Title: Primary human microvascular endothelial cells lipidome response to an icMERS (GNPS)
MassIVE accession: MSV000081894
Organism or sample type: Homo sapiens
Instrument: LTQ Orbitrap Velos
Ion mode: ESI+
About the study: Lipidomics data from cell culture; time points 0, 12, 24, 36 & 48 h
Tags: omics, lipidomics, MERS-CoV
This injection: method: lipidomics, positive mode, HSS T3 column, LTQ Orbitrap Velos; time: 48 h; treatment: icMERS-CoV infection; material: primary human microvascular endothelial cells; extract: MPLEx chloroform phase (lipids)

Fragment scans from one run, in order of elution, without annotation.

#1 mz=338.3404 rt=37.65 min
226.215:4
240.258:5
254.215:6
268.240:5
303.303:50
321.317:100

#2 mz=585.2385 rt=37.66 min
211.208:24
340.018:15
566.739:5
567.629:17
568.249:100

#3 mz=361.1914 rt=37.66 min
249.067:22
305.129:82
361.191:100

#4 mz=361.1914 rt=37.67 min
305.134:100

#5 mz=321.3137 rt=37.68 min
95.085:8
97.101:10
109.101:8
111.116:8
121.101:4
123.116:6
135.116:5
149.132:4
303.304:20
321.314:100

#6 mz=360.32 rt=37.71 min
249.066:4
305.129:23
360.322:100

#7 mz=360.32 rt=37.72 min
305.110:100

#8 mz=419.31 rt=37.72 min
109.100:4
123.116:7
149.023:100
149.060:5
306.131:5
307.135:7
362.194:14
363.198:45

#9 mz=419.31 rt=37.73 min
85.119:16
127.102:57
149.008:12
261.090:15
275.102:100
289.125:12
293.174:15
362.265:8
363.262:28
401.373:16

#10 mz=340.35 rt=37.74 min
304.348:8
305.345:46
323.372:100

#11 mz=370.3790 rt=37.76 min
296.348:5
310.357:7
314.166:17
325.367:5
335.340:6
342.307:7
352.379:100
353.301:11
355.186:4
370.378:51

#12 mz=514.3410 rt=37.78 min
402.260:16
458.307:100
459.291:6

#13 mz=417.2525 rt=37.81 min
305.129:25
361.191:100
417.253:10

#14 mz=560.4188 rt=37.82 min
442.327:15
473.380:100
476.232:23
500.546:13
503.601:15
504.397:31
515.458:15
541.560:29
542.523:63
543.540:32

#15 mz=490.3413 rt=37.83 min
377.174:5
378.281:11
432.389:7
433.265:19
434.209:100
472.402:41
473.370:20

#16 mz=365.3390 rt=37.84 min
95.085:51
97.100:32
109.101:82
113.059:100
123.080:33
123.116:81
137.095:36
137.132:75
151.147:63
365.339:72

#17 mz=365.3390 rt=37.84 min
211.207:15
225.223:22
239.216:20
253.235:18
267.271:20
281.279:27
295.277:16
309.301:17
319.383:32
347.358:100

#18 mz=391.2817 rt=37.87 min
71.068:14
113.131:36
149.035:99
167.000:21
261.120:17
279.137:100
335.406:4
373.428:24

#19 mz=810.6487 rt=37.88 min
184.072:100
207.997:16
227.200:7
261.308:6
312.325:39
338.339:12
361.189:19
417.255:14
443.271:9
772.786:5

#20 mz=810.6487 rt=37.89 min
417.338:11
472.704:5
473.365:100
499.388:14

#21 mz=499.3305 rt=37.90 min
387.206:22
443.269:100
499.331:10

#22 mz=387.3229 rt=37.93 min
173.069:8
201.124:100
219.150:8
331.155:15
369.361:12
370.354:32

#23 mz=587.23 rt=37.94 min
342.047:4
527.561:5
529.313:7
530.496:5
568.737:6
570.045:100

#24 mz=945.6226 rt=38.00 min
305.129:7
361.191:100
417.253:85
473.315:26

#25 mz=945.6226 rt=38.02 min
361.223:27
417.234:28
473.321:100

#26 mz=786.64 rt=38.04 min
314.336:14
417.198:5
418.253:9
419.268:5
473.309:41
474.326:100
475.310:70
601.520:6
777.728:4

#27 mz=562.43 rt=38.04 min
109.100:59
123.080:61
254.856:53
321.303:54
357.687:62
419.261:82
475.325:69
490.496:54
535.303:60
544.469:100

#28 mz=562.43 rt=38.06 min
467.189:28
475.397:15
476.325:9
502.468:8
506.494:13
516.569:9
532.620:9
543.589:22
544.519:100
545.459:20

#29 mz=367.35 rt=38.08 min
191.202:7
227.227:7
241.221:8
255.277:8
269.308:11
283.288:11
297.219:7
311.284:17
331.365:22
349.337:100

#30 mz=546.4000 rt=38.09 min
123.080:27
308.195:100
308.330:21
361.191:21
417.253:54
462.368:50
473.315:43
501.337:17
528.480:18
546.394:33

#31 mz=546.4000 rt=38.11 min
308.275:58
472.439:10
473.285:89
489.347:16
490.323:58
501.336:21
510.601:10
527.631:20
528.462:100
529.401:80

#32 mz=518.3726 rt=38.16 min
305.129:9
361.191:100
406.327:11
417.254:49
473.316:9

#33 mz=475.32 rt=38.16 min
306.132:9
307.135:5
361.190:13
362.195:67
363.197:100
418.257:16
419.260:52
475.322:11

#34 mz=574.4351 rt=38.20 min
227.163:11
473.307:29
516.371:50
518.607:26
529.566:11
539.356:12
555.566:39
556.507:100
557.475:29
565.784:13

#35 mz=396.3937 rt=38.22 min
282.291:8
284.355:7
323.364:33
336.378:13
338.324:9
354.428:19
364.407:6
368.452:16
378.386:100
379.408:17

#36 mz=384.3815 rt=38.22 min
323.329:100
366.371:10
384.387:26

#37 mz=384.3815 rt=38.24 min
323.368:100
366.402:40
367.351:8

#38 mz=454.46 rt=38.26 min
324.381:4
394.314:7
419.365:5
436.429:34
437.387:100

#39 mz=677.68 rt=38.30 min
338.355:56
339.360:100
340.313:54
395.364:6
617.577:6
621.391:16
659.551:25
660.584:5
661.529:8
666.360:7

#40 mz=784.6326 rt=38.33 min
184.073:100
207.997:20
361.191:83
417.254:77
473.314:22
599.502:8

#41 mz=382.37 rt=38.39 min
270.339:4
284.340:23
308.366:11
310.348:12
323.367:23
340.419:10
354.406:100
364.350:58
365.340:7

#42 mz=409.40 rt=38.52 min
123.063:12
125.153:5
151.144:14
165.161:7
193.227:7
225.175:5
353.371:5
373.375:16
391.394:100
392.339:6

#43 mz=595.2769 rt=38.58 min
239.191:23
321.955:23
539.295:24
576.656:7
578.105:100

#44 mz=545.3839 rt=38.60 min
432.365:5
471.243:12
487.454:8
488.437:20
489.317:100
499.380:11
500.357:57
526.597:9
527.453:54
528.428:9

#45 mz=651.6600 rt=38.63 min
312.315:18
313.344:30
314.347:13
539.325:11
595.352:100
596.352:27
633.550:5

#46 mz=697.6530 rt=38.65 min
384.448:37
427.381:11
571.549:10
609.655:10
623.621:21
637.684:45
638.540:21
639.564:20
679.728:65
680.482:100

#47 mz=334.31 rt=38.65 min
117.996:1
237.976:1
258.288:1
278.093:9
334.307:100

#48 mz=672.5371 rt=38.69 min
475.400:34
476.370:5
501.440:7
560.440:100
561.412:5
612.583:18
617.400:4

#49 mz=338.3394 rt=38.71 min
212.198:4
226.250:4
240.257:5
254.294:5
303.335:47
321.345:100

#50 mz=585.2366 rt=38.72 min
211.190:22
339.989:12
566.443:5
567.627:25
568.276:100

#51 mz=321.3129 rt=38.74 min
95.085:9
97.100:11
109.100:8
111.116:7
121.101:4
123.116:5
135.116:6
149.132:4
303.303:20
321.313:100

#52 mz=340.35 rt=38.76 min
304.353:8
305.329:48
322.377:13
323.343:100

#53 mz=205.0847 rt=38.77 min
121.165:8
123.137:12
149.025:100
177.199:5
187.144:12

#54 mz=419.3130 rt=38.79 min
85.075:22
127.064:62
148.968:19
261.099:10
275.126:100
289.124:8
293.109:36
363.256:8
401.356:25
402.354:13

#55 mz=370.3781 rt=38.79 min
142.122:4
284.329:4
310.310:5
314.187:9
324.326:13
325.328:13
340.357:6
342.371:14
352.356:100

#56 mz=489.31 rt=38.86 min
321.123:11
376.211:10
377.185:100
432.271:6
433.244:52
433.292:9

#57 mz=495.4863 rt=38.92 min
308.322:9
309.340:10
437.346:5
439.294:29
440.302:7
448.492:47
449.465:10
459.426:7
477.461:100
478.526:38

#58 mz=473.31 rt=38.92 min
305.128:5
361.191:90
417.253:100
473.315:91

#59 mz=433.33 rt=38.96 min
85.108:36
127.031:56
141.113:52
149.161:15
275.068:42
289.102:39
293.144:69
307.100:55
377.206:100
415.357:63

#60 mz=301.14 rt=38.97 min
140.142:1
175.111:1
178.169:1
217.121:1
240.231:2
244.950:1
245.078:1
282.312:2
283.315:1
301.139:100

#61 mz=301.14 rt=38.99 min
142.131:9
189.184:9
217.229:14
225.080:10
227.183:13
240.257:28
245.202:47
259.301:14
283.148:100
284.292:13

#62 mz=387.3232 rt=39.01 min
173.131:9
201.142:100
219.143:8
331.156:7
369.420:8
370.357:7

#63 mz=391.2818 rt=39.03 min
113.101:28
148.992:100
167.016:23
261.025:17
279.136:93
335.269:6
373.367:22

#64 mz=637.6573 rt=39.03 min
179.106:11
391.367:11
393.084:19
401.186:10
402.190:37
403.192:28
458.252:29
459.254:44
525.184:36
581.241:100

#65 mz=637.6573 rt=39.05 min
312.358:11
326.332:82
459.361:7
515.332:5
525.254:5
580.332:8
581.329:100
582.309:25
619.535:19
620.692:5

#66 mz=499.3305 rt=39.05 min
387.207:18
443.269:100
499.331:16

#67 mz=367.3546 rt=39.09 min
111.066:5
123.141:9
227.201:8
241.210:9
255.219:11
283.331:11
297.302:8
309.293:5
311.346:26
349.361:100

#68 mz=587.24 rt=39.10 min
250.184:97
342.059:6
529.508:7
531.477:6
568.417:11
569.658:62
570.336:100

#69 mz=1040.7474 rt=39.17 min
227.162:54
255.203:100
283.240:4
1023.804:19

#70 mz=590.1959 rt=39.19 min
472.427:14
477.537:11
478.453:11
490.547:37
531.497:27
532.520:25
545.400:15
571.581:54
572.511:100
573.400:77

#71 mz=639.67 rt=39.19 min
116.106:100
242.211:19
326.340:38
369.221:19
507.441:31
527.251:21
541.369:19
579.489:44
583.258:51
621.443:19

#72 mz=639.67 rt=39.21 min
326.315:38
327.407:45
328.388:26
481.284:22
565.537:18
579.570:19
581.584:16
583.323:100
621.506:85
622.483:50

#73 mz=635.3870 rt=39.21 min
161.096:5
345.123:49
373.155:11
401.185:100
429.217:10
457.248:45
523.259:7

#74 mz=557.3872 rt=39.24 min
123.080:5
123.117:4
295.145:23
347.176:17
389.184:7
403.238:10
445.248:79
501.310:100

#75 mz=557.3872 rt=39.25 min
292.162:14
295.186:5
445.384:6
501.322:100
502.283:5
538.565:6
539.519:27
540.477:44
549.111:5

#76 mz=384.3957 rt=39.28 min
323.329:100
328.355:6
338.376:6
366.371:15

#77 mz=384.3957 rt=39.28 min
323.332:100
328.316:4
366.409:38
367.325:18

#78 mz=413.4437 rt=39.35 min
245.186:24
287.248:19
301.064:19
353.392:9
355.320:11
357.314:39
366.342:14
367.347:10
395.333:100
396.405:37

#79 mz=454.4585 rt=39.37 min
239.240:7
267.256:5
394.376:4
419.440:6
422.452:5
436.402:45
437.348:100

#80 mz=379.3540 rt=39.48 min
95.085:63
97.101:44
109.101:81
111.116:38
113.059:39
123.116:100
137.132:70
151.147:57
165.163:31
361.345:27

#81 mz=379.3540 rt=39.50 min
193.245:11
225.273:12
253.217:11
267.231:12
281.289:12
295.198:11
309.336:11
323.296:11
333.324:15
361.334:100

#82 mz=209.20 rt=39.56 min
149.052:78
163.196:5
167.038:61
181.219:4
191.074:100

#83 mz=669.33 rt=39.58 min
356.395:27
471.475:18
501.422:18
527.533:11
557.465:100
583.551:55
597.590:14
639.664:14
651.735:41
652.461:17

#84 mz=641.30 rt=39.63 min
97.100:6
148.966:5
213.074:5
222.107:5
255.157:10
314.340:48
328.356:100
329.159:9
340.005:6
371.237:9

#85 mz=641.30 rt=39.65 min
267.293:24
328.380:100
371.334:13
529.546:10
585.504:17
609.656:10
613.494:10
622.933:11
623.707:73
624.466:32

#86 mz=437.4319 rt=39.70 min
109.085:73
111.110:41
123.085:57
125.118:48
137.123:45
151.139:100
165.179:52
193.185:68
401.365:54
419.414:100

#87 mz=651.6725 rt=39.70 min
483.190:12
539.253:100
595.315:49

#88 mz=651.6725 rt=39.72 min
326.365:100
539.306:8
595.368:68
596.398:16

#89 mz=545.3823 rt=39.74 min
432.788:7
487.520:15
489.221:86
499.352:19
500.340:100
509.437:11
510.465:8
526.555:10
527.464:92
528.399:18

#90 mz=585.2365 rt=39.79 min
211.169:23
340.043:12
568.132:100

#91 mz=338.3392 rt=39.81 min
226.235:5
240.232:5
254.277:6
268.313:5
303.312:48
321.336:100

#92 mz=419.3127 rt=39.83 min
113.110:8
127.134:68
149.020:27
261.241:12
275.089:100
289.195:9
293.133:28
363.338:7
401.430:37
402.405:16

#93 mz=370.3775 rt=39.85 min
300.309:7
314.311:11
342.383:9
352.389:100
353.337:6

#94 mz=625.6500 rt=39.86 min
105.069:80
312.325:67
313.328:100
314.331:48
339.287:10

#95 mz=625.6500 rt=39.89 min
312.358:52
313.346:100
314.328:51
339.306:5
607.466:6

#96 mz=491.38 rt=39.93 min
165.085:5
431.408:14
433.477:14
435.335:9
455.486:10
473.411:100
474.347:7

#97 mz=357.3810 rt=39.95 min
189.142:6
203.206:27
231.199:8
265.301:5
268.998:6
302.135:7
312.338:100
313.249:5
339.377:55
340.314:11

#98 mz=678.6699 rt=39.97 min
312.284:100
339.987:5
620.533:4
621.566:5
622.444:7
623.451:6
660.569:17
661.544:24

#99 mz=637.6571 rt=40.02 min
312.335:17
326.355:100
581.333:19
582.359:5
619.568:4

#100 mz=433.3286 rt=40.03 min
99.112:28
127.126:100
141.137:99
149.016:12
275.109:95
289.147:76
293.188:58
307.231:45
415.475:10
